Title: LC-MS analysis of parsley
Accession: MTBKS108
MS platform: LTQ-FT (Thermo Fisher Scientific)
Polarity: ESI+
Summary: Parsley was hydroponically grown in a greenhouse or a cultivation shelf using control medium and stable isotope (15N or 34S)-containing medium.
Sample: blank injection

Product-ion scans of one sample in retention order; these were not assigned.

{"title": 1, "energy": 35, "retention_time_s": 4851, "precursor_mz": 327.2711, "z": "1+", "peakList": [[122.9551, 5], [175.0167, 9], [177.0022, 6], [187.0126, 5], [238.9915, 7], [250.9644, 28], [253.0383, 48], [255.1172, 26], [293.0741, 4], [311.1453, 100], [312.1024, 13]]}

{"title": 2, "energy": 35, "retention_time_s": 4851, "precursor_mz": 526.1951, "peakList": [[301.3193, 20], [327.2856, 34], [337.3233, 20], [367.1898, 27], [376.1766, 30], [413.2603, 20], [426.4895, 30], [435.2588, 19], [438.3807, 35], [451.4927, 26], [494.5140, 67], [507.5035, 37], [508.3234, 100], [509.1622, 33]]}

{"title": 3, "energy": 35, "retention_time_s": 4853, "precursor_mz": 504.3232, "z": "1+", "peakList": [[487.1320, 100]]}

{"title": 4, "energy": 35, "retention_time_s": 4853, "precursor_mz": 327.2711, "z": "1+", "peakList": [[137.0630, 4], [174.8855, 9], [177.0241, 7], [196.8120, 6], [217.1084, 5], [250.2961, 6], [251.0447, 18], [252.9159, 46], [255.0955, 12], [283.1246, 5], [288.0139, 8], [297.2318, 5], [309.2146, 5], [311.2016, 100]]}

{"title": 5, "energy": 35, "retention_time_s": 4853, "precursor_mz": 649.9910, "peakList": [[212.7805, 23], [269.0135, 21], [325.2803, 21], [339.2809, 28], [389.0927, 31], [404.2338, 17], [561.3945, 44], [589.3310, 33], [590.3793, 19], [592.8271, 31], [603.5483, 25], [619.9383, 18], [631.1959, 100], [632.0386, 23]]}

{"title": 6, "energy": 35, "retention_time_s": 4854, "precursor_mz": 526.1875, "peakList": [[313.3409, 40], [319.0874, 64], [321.2672, 77], [385.1351, 36], [406.4910, 40], [423.4315, 68], [463.2864, 49], [465.3680, 100], [466.3344, 33], [481.3132, 42], [491.4721, 73], [507.8963, 59], [508.5341, 99], [509.3474, 91]]}

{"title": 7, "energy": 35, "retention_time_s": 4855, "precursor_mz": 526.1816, "peakList": [[193.0647, 12], [194.8305, 16], [279.8862, 10], [290.1498, 12], [298.8985, 13], [353.1916, 12], [450.5137, 16], [459.8436, 14], [467.5165, 16], [468.2715, 11], [507.5242, 25], [508.3286, 100], [509.5904, 55], [517.1431, 14]]}

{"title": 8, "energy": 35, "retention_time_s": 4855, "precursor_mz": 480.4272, "peakList": [[181.1787, 17], [213.7877, 9], [255.2470, 9], [318.2649, 11], [323.2906, 14], [349.4130, 29], [390.1620, 11], [418.3013, 9], [420.7729, 18], [422.4530, 19], [434.4257, 13], [439.2288, 12], [462.2274, 100], [463.2470, 20]]}

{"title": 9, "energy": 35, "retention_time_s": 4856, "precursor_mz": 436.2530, "peakList": [[186.9806, 15], [214.7622, 12], [322.3008, 12], [336.3015, 11], [376.2769, 17], [378.4175, 20], [386.3752, 12], [388.3673, 16], [390.2199, 12], [400.1855, 19], [401.2585, 19], [418.3731, 100], [419.2746, 20], [421.8457, 12]]}

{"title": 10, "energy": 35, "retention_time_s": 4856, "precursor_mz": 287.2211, "peakList": [[100.9546, 7], [155.1400, 4], [174.8927, 20], [187.1589, 9], [213.1583, 4], [215.2429, 5], [222.7423, 12], [225.0342, 15], [227.0539, 4], [255.1886, 100], [259.2348, 10], [269.1308, 48]]}

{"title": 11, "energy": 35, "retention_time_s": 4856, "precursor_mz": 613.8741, "peakList": [[255.2513, 33], [282.1288, 39], [365.1229, 54], [481.2029, 31], [482.2708, 26], [483.0349, 25], [495.3454, 29], [537.5709, 32], [539.4443, 37], [550.0690, 28], [553.2845, 100], [568.3255, 54], [578.8730, 33], [596.1293, 70]]}

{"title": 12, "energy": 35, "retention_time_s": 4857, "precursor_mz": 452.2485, "peakList": [[210.1727, 23], [239.1079, 53], [334.2005, 25], [364.6705, 29], [365.3016, 24], [366.8732, 30], [389.4004, 32], [393.4858, 44], [406.2248, 37], [416.3941, 67], [424.1649, 29], [433.5256, 63], [434.3235, 100], [435.3001, 48]]}

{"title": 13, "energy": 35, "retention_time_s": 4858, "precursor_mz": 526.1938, "peakList": [[210.0801, 28], [252.2831, 32], [295.1787, 56], [334.8550, 36], [396.3178, 48], [438.1874, 56], [445.2578, 39], [458.3046, 40], [466.2885, 33], [468.2266, 56], [482.4413, 28], [507.4341, 100], [508.0556, 52], [509.0063, 69]]}

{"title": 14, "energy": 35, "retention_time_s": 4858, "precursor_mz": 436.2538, "peakList": [[136.8702, 46], [274.3045, 27], [317.8739, 28], [320.8504, 79], [336.1416, 36], [345.1758, 40], [346.9765, 52], [373.1131, 48], [376.7413, 100], [395.1955, 28], [401.4074, 56], [417.9305, 65], [419.3101, 28], [427.2934, 56]]}

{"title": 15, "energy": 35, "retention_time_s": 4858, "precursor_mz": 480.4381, "peakList": [[195.2247, 15], [268.0566, 22], [278.0745, 20], [391.7097, 28], [417.4517, 16], [426.9907, 25], [431.4338, 14], [434.3183, 22], [436.3476, 17], [439.4009, 18], [444.2196, 16], [462.5090, 100], [463.4338, 41], [471.0032, 17]]}

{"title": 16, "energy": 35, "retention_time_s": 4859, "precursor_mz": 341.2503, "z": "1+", "peakList": [[307.1769, 5], [325.2471, 100]]}

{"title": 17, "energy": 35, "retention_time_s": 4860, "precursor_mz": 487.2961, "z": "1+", "peakList": [[375.2582, 53], [431.1327, 100]]}

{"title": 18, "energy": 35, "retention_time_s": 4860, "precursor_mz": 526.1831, "peakList": [[210.9682, 33], [295.0494, 70], [327.1595, 35], [337.6944, 37], [351.2615, 34], [438.4155, 54], [465.0980, 43], [466.7554, 62], [480.5508, 40], [484.3948, 37], [496.8353, 50], [508.1564, 73], [509.1392, 100], [518.3416, 38]]}

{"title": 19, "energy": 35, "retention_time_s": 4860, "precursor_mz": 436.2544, "peakList": [[195.1260, 10], [225.8888, 17], [274.1759, 9], [311.3618, 10], [368.7986, 11], [382.3304, 11], [384.2433, 20], [390.1958, 17], [395.3517, 15], [400.7122, 13], [404.9966, 14], [418.3596, 100], [419.3250, 14], [427.0294, 13]]}

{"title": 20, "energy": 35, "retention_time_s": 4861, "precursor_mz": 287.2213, "peakList": [[110.8453, 12], [174.8208, 26], [186.9493, 8], [188.9665, 8], [213.2492, 7], [222.7433, 7], [225.0340, 29], [226.9866, 18], [229.2108, 14], [241.9331, 7], [245.0128, 16], [255.2000, 100], [269.1292, 38], [273.0903, 36]]}

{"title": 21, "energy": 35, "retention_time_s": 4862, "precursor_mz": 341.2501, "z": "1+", "peakList": [[247.2998, 5], [323.3095, 100]]}

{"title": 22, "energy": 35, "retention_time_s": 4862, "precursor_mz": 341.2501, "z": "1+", "peakList": [[307.2184, 6], [325.2519, 100]]}

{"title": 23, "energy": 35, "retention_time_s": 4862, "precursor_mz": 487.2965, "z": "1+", "peakList": [[375.1385, 40], [431.2226, 100]]}

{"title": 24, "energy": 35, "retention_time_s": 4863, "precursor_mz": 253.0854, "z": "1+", "peakList": [[123.0547, 8], [128.9812, 11], [133.0432, 6], [151.0197, 100], [166.8274, 5], [179.0087, 9], [185.1035, 6], [193.0893, 8], [195.0322, 16], [197.1505, 20], [217.1572, 13], [225.1726, 12], [235.1020, 36], [238.1427, 11]]}

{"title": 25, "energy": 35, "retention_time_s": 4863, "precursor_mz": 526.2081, "peakList": [[266.9922, 36], [280.9773, 27], [282.2634, 50], [295.2845, 33], [324.1437, 32], [338.0822, 37], [353.3855, 32], [396.3758, 26], [423.4396, 22], [480.3830, 24], [491.3306, 36], [496.1421, 24], [508.1386, 64], [509.1920, 100]]}

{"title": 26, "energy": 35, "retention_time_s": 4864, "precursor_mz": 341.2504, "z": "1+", "peakList": [[307.2190, 7], [325.1840, 100]]}

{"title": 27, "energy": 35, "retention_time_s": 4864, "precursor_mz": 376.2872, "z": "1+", "peakList": [[227.1469, 8], [271.0740, 10], [293.2723, 7], [302.2475, 19], [319.2300, 28], [320.1976, 100], [321.2501, 7], [325.3546, 7], [326.9454, 8], [331.0397, 42], [340.1429, 15], [341.1766, 67], [357.7984, 29], [359.2197, 37]]}

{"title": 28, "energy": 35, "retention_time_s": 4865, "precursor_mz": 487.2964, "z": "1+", "peakList": [[375.2859, 43], [431.2673, 100]]}

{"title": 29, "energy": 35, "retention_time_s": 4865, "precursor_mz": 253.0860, "peakList": [[103.0522, 4], [129.0037, 10], [150.9787, 100], [161.0246, 5], [167.2051, 10], [195.1617, 19], [197.1359, 21], [206.9207, 14], [217.1770, 5], [225.2003, 12], [233.9987, 5], [235.1057, 47], [238.1411, 10], [253.0881, 59]]}

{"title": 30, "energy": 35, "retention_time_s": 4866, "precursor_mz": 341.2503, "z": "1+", "peakList": [[247.1925, 5], [323.2132, 100]]}

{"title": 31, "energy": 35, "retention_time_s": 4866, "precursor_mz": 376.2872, "peakList": [[135.1238, 9], [138.9161, 9], [168.7903, 13], [263.7731, 17], [286.0571, 17], [289.9618, 10], [316.1566, 14], [320.3483, 90], [326.6837, 22], [339.9990, 16], [341.3644, 85], [347.2123, 19], [358.6825, 100], [359.2953, 34]]}

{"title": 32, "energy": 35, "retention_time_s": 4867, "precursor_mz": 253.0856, "peakList": [[94.8782, 6], [128.9288, 13], [150.9854, 100], [175.0337, 6], [178.9495, 9], [193.1497, 14], [195.0478, 12], [197.1212, 11], [207.2170, 6], [211.0194, 6], [217.2517, 17], [225.1892, 25], [235.1648, 36], [238.1719, 7]]}

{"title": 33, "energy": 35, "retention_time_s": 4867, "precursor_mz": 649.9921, "peakList": [[309.2120, 17], [383.2862, 23], [391.7424, 16], [398.7698, 16], [421.1577, 28], [471.0745, 16], [491.3114, 24], [517.6539, 27], [575.5941, 15], [589.2869, 26], [591.5544, 35], [593.2281, 56], [605.5596, 28], [631.4617, 100]]}

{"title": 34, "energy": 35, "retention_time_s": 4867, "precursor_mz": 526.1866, "peakList": [[235.9591, 19], [261.0010, 20], [265.2115, 24], [366.1922, 24], [415.1253, 29], [423.3672, 20], [459.3236, 18], [477.0981, 25], [479.1419, 33], [490.4413, 27], [491.3439, 33], [507.4861, 21], [508.4303, 100], [509.1790, 42]]}

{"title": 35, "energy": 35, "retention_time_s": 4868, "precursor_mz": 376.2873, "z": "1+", "peakList": [[151.1159, 12], [223.0017, 18], [227.1807, 18], [264.2085, 12], [292.2661, 15], [304.2284, 22], [319.0305, 48], [320.1357, 100], [329.9557, 20], [334.8192, 15], [341.0978, 87], [341.8907, 19], [358.1640, 93], [359.0624, 98]]}

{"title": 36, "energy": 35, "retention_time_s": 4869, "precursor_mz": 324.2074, "peakList": [[268.1073, 100]]}

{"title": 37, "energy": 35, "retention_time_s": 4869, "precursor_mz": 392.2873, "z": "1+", "peakList": [[149.0486, 100], [150.0230, 68], [167.0168, 17], [168.0905, 9], [169.0354, 8], [171.0417, 11], [207.1291, 13], [255.2896, 16], [279.1341, 25], [279.9799, 42], [332.8243, 17], [346.3470, 14], [374.1695, 51], [375.0574, 47]]}

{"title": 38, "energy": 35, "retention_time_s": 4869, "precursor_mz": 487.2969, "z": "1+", "peakList": [[375.3411, 17], [376.1891, 26], [431.1179, 27], [432.1151, 100], [453.0777, 5], [470.5585, 5]]}

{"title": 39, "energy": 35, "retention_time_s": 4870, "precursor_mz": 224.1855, "peakList": [[182.9367, 100], [200.8631, 5], [207.1135, 33], [208.1501, 5]]}

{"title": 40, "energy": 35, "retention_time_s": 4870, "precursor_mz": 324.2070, "peakList": [[268.1117, 100]]}

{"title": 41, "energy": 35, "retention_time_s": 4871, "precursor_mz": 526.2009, "peakList": [[190.8485, 17], [223.0986, 45], [292.8471, 26], [393.4153, 13], [394.2679, 37], [399.3151, 21], [426.5134, 33], [433.1738, 19], [452.3220, 28], [468.2042, 17], [476.9144, 13], [507.4168, 42], [508.4543, 100], [509.2553, 37]]}

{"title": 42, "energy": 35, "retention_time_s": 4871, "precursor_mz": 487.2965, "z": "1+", "peakList": [[375.2054, 20], [376.2014, 38], [431.2169, 23], [432.1374, 100], [470.5161, 11]]}

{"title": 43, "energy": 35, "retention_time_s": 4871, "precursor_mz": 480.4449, "peakList": [[220.0140, 28], [237.1178, 14], [312.1759, 25], [344.3169, 14], [417.3723, 21], [420.2178, 18], [422.1337, 23], [423.2202, 28], [425.9939, 12], [431.2273, 15], [435.1432, 17], [444.3362, 16], [462.3706, 100], [463.2275, 33]]}

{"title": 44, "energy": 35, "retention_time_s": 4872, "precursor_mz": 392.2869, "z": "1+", "peakList": [[123.0216, 11], [148.9693, 100], [150.0567, 53], [165.0708, 11], [166.9158, 37], [168.0667, 9], [200.9051, 8], [237.9717, 11], [280.2881, 26], [346.2487, 35], [369.0409, 10], [374.3292, 71], [375.2644, 32], [383.1553, 9]]}

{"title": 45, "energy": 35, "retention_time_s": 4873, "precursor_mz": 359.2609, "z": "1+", "peakList": [[251.3102, 14], [271.0817, 5], [323.3525, 10], [341.2998, 100], [342.3316, 5]]}

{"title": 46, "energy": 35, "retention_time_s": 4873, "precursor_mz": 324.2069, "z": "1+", "peakList": [[268.1261, 100]]}

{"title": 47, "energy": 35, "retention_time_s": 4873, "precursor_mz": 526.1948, "peakList": [[195.0684, 51], [216.0697, 35], [280.1354, 93], [323.3204, 30], [327.1645, 56], [338.3510, 29], [367.1462, 29], [395.2681, 32], [409.1339, 35], [466.4431, 100], [479.9835, 38], [482.3433, 54], [508.4321, 98], [509.3862, 59]]}

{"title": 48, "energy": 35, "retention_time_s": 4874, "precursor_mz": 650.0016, "peakList": [[295.2431, 14], [313.2593, 22], [403.1118, 19], [432.4030, 17], [457.1459, 15], [576.4904, 23], [589.4220, 35], [590.8930, 26], [591.5049, 14], [595.8084, 24], [603.4178, 14], [604.4212, 27], [631.5461, 100], [632.4846, 56]]}

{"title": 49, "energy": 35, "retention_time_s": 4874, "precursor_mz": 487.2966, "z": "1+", "peakList": [[375.2683, 22], [376.1334, 26], [431.2460, 16], [432.2478, 100], [470.8360, 7]]}

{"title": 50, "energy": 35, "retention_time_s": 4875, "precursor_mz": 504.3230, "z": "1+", "peakList": [[486.7372, 25], [487.3549, 100]]}

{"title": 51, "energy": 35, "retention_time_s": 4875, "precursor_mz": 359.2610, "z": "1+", "peakList": [[121.0850, 6], [137.1761, 6], [145.0313, 6], [150.9828, 6], [210.9780, 11], [247.1654, 11], [251.2528, 35], [265.1851, 24], [271.1840, 14], [273.1522, 7], [289.1494, 6], [313.3658, 10], [323.3252, 27], [340.8097, 100]]}

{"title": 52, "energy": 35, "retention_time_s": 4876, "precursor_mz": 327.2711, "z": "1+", "peakList": [[174.8278, 6], [181.1743, 6], [212.1281, 4], [251.0294, 18], [252.8677, 64], [255.1622, 16], [293.2875, 5], [297.2142, 10], [311.2310, 100], [312.2667, 6]]}

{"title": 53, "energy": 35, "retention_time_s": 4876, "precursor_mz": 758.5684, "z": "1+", "peakList": [[281.3397, 100], [321.2106, 28], [341.1760, 38], [415.4193, 29], [484.3804, 39], [499.9655, 44], [509.3708, 36], [511.4156, 24], [553.1928, 23], [668.5672, 50], [671.5831, 43], [711.2988, 22], [723.3004, 42], [741.3932, 63]]}

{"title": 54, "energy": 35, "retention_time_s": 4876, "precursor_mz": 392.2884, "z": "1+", "peakList": [[148.9464, 100], [149.9912, 48], [166.9132, 12], [168.0277, 15], [207.0463, 5], [278.9681, 22], [280.0203, 34], [329.2201, 6], [341.1464, 7], [343.2013, 8], [346.1946, 6], [357.2935, 8], [372.0197, 5], [374.3942, 60]]}

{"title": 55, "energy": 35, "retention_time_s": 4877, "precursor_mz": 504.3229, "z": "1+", "peakList": [[487.1762, 100]]}

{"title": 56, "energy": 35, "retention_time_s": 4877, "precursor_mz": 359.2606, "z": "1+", "peakList": [[251.1820, 12], [265.2924, 5], [313.2844, 5], [341.1615, 100]]}

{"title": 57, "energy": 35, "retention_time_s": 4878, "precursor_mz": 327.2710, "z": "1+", "peakList": [[137.0732, 4], [174.9832, 7], [182.8733, 4], [250.9744, 27], [252.8278, 34], [254.9585, 9], [288.0333, 6], [293.2189, 5], [297.1301, 9], [311.1596, 100]]}

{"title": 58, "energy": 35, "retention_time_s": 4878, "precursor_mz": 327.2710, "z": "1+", "peakList": [[97.0286, 4], [250.1166, 8], [297.0530, 5], [310.2047, 100], [311.0214, 12]]}

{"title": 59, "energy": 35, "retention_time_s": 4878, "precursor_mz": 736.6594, "peakList": [[304.1751, 54], [306.2849, 43], [327.0736, 40], [384.3058, 51], [483.3048, 40], [507.9696, 35], [517.7208, 40], [631.7792, 75], [637.2674, 42], [678.5909, 32], [679.3614, 100], [708.0694, 31], [718.3978, 68], [719.4147, 56]]}

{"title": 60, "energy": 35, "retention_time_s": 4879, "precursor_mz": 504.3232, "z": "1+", "peakList": [[487.0940, 100]]}

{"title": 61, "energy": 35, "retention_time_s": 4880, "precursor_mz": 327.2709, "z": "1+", "peakList": [[130.9233, 6], [174.8848, 12], [229.1448, 6], [250.8167, 29], [252.9772, 45], [255.1032, 11], [268.9530, 6], [283.2763, 7], [311.1541, 100], [312.1354, 6]]}

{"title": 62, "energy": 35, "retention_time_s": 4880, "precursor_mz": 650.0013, "peakList": [[309.3527, 11], [311.2350, 9], [361.4063, 12], [416.4030, 10], [419.2941, 13], [463.0944, 10], [537.2057, 19], [560.4190, 20], [583.3129, 12], [586.6844, 9], [589.4550, 21], [593.3544, 12], [631.0829, 100], [632.0584, 30]]}

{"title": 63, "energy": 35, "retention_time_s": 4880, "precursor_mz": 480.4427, "peakList": [[136.9305, 51], [265.1113, 37], [269.3127, 28], [284.1707, 29], [293.3473, 44], [322.9471, 49], [379.7348, 34], [392.3311, 67], [403.2997, 49], [417.3268, 27], [420.2649, 32], [434.2768, 100], [435.1118, 32], [463.3596, 35]]}

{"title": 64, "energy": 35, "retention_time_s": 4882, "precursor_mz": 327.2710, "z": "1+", "peakList": [[214.2184, 5], [228.1187, 4], [292.1736, 6], [310.2176, 100], [311.2708, 8]]}

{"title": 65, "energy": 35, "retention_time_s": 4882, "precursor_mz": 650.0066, "peakList": [[313.1158, 18], [317.3269, 14], [381.2970, 17], [433.0067, 14], [491.1948, 30], [531.4979, 15], [561.8162, 25], [579.8635, 20], [591.3887, 27], [593.2348, 36], [604.6964, 33], [615.0875, 19], [631.5516, 100], [632.6418, 23]]}

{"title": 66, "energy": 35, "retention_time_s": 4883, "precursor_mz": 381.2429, "peakList": [[209.1330, 5], [237.1503, 4], [253.1249, 5], [293.2639, 6], [321.2343, 4], [323.2153, 7], [335.1234, 4], [345.1276, 5], [363.2955, 100], [364.3719, 4]]}

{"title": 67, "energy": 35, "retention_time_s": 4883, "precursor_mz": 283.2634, "peakList": [[94.9674, 30], [106.9336, 11], [135.0659, 27], [137.0027, 10], [149.1228, 21], [151.0405, 16], [163.0796, 11], [195.0474, 10], [227.2194, 13], [247.2043, 59], [251.1968, 15], [265.2958, 100], [266.9636, 27], [268.0732, 15]]}

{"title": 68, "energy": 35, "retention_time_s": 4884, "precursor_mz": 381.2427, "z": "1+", "peakList": [[255.1673, 4], [293.1096, 5], [295.1666, 4], [321.2124, 7], [323.2396, 10], [335.0936, 5], [363.2650, 100]]}

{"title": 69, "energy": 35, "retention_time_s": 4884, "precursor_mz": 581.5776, "peakList": [[269.2387, 26], [307.2159, 28], [311.2819, 27], [321.3449, 29], [337.4121, 22], [349.0074, 27], [379.3187, 27], [467.1091, 33], [493.3768, 51], [521.2204, 90], [523.3878, 46], [535.0413, 21], [563.1963, 100], [564.3239, 34]]}

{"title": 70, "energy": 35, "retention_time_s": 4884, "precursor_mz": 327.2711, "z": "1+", "peakList": [[228.0631, 5], [282.2338, 5], [291.9942, 4], [310.1271, 100], [311.1475, 11]]}

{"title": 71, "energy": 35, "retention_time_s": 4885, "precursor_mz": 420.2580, "peakList": [[139.1170, 20], [156.8994, 30], [161.1162, 22], [183.0826, 28], [231.1469, 26], [286.7048, 23], [360.3450, 23], [362.0048, 38], [370.9308, 38], [385.0700, 38], [392.4621, 20], [401.2571, 54], [402.2364, 100], [403.2248, 42]]}

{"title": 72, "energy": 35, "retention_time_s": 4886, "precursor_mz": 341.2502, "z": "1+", "peakList": [[307.3397, 5], [325.2042, 100]]}

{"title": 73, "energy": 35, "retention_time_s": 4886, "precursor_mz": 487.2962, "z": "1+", "peakList": [[375.1487, 44], [431.1472, 100]]}

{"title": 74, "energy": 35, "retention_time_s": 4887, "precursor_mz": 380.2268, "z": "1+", "peakList": [[293.2100, 5], [321.3785, 6], [323.1167, 6], [363.2408, 100], [365.1616, 4]]}

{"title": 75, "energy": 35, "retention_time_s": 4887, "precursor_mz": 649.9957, "peakList": [[244.9128, 17], [319.2975, 21], [349.1040, 39], [461.3760, 17], [471.2656, 22], [479.6653, 22], [491.4664, 27], [562.4861, 19], [575.0575, 25], [591.0475, 21], [606.5960, 19], [613.4477, 29], [631.5987, 100], [632.5297, 28]]}

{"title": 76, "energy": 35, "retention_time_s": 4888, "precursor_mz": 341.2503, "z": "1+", "peakList": [[247.3018, 5], [323.2388, 100]]}

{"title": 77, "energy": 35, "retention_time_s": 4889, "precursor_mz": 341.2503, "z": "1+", "peakList": [[307.2452, 5], [325.1501, 100]]}

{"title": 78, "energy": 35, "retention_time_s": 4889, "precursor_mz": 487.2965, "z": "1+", "peakList": [[375.2717, 45], [431.1432, 100]]}

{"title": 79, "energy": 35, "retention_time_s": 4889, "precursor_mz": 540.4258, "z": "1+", "peakList": [[340.3601, 100]]}

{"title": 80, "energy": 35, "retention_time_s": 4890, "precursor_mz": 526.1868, "peakList": [[287.3111, 49], [311.3879, 69], [327.1459, 88], [436.4210, 100], [452.1634, 80], [453.4282, 52], [463.3528, 65], [465.3483, 77], [477.2720, 56], [507.2083, 99], [508.4615, 81], [509.1723, 86], [511.5233, 59], [516.9635, 54]]}

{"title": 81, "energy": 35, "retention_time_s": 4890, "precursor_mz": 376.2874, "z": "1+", "peakList": [[177.1540, 9], [242.1709, 8], [263.2936, 10], [301.1145, 16], [317.1212, 13], [319.2095, 31], [320.1646, 94], [327.2069, 10], [336.0649, 11], [341.1954, 60], [348.0522, 7], [358.2813, 100], [359.3520, 24], [367.3608, 6]]}

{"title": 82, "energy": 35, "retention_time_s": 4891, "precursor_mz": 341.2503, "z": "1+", "peakList": [[323.2123, 100]]}

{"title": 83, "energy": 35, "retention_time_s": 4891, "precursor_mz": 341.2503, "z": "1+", "peakList": [[307.2762, 4], [325.1959, 100]]}

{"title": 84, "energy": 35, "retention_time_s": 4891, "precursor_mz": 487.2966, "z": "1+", "peakList": [[375.1810, 35], [431.1429, 100]]}

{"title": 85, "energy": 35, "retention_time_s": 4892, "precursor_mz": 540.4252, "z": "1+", "peakList": [[283.2973, 11], [340.3693, 100]]}

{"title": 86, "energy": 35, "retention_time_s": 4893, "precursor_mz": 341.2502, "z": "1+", "peakList": [[247.1761, 6], [323.2658, 100]]}

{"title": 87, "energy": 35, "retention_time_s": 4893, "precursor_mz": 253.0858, "peakList": [[123.1015, 11], [129.0924, 10], [149.1658, 8], [151.0240, 100], [151.9917, 7], [153.1958, 7], [185.0373, 8], [193.1956, 9], [195.0801, 12], [197.0131, 17], [217.1605, 14], [225.1081, 30], [235.1839, 62], [238.1445, 23]]}

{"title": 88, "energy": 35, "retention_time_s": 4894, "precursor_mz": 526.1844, "peakList": [[221.1894, 25], [234.9543, 24], [339.0359, 23], [384.3297, 29], [407.1716, 21], [412.1071, 27], [416.9979, 32], [425.2539, 20], [464.8732, 20], [466.4279, 24], [507.8665, 100], [508.7175, 46], [509.4003, 31], [517.1215, 60]]}

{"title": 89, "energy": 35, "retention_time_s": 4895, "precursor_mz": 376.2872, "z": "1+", "peakList": [[121.0699, 9], [169.1662, 11], [190.0747, 11], [194.8452, 9], [210.0357, 15], [300.2983, 13], [312.7281, 8], [319.0567, 49], [320.1812, 90], [327.6550, 8], [340.6669, 8], [358.4180, 100], [359.2258, 12], [367.2545, 17]]}

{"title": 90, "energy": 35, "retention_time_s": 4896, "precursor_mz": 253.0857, "peakList": [[95.0535, 7], [123.0280, 7], [129.0611, 10], [150.9769, 100], [169.1462, 10], [175.0028, 6], [177.1506, 6], [197.0782, 11], [211.2241, 8], [217.1171, 14], [225.2628, 13], [231.8664, 7], [235.1050, 54], [238.1191, 11]]}

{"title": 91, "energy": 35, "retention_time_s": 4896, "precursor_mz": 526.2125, "peakList": [[236.8511, 18], [293.3610, 20], [335.3685, 45], [338.2534, 19], [407.0087, 19], [420.0480, 21], [448.3342, 18], [452.1148, 24], [459.2756, 32], [480.3668, 18], [484.8980, 17], [507.6202, 82], [508.6074, 100], [509.2845, 15]]}
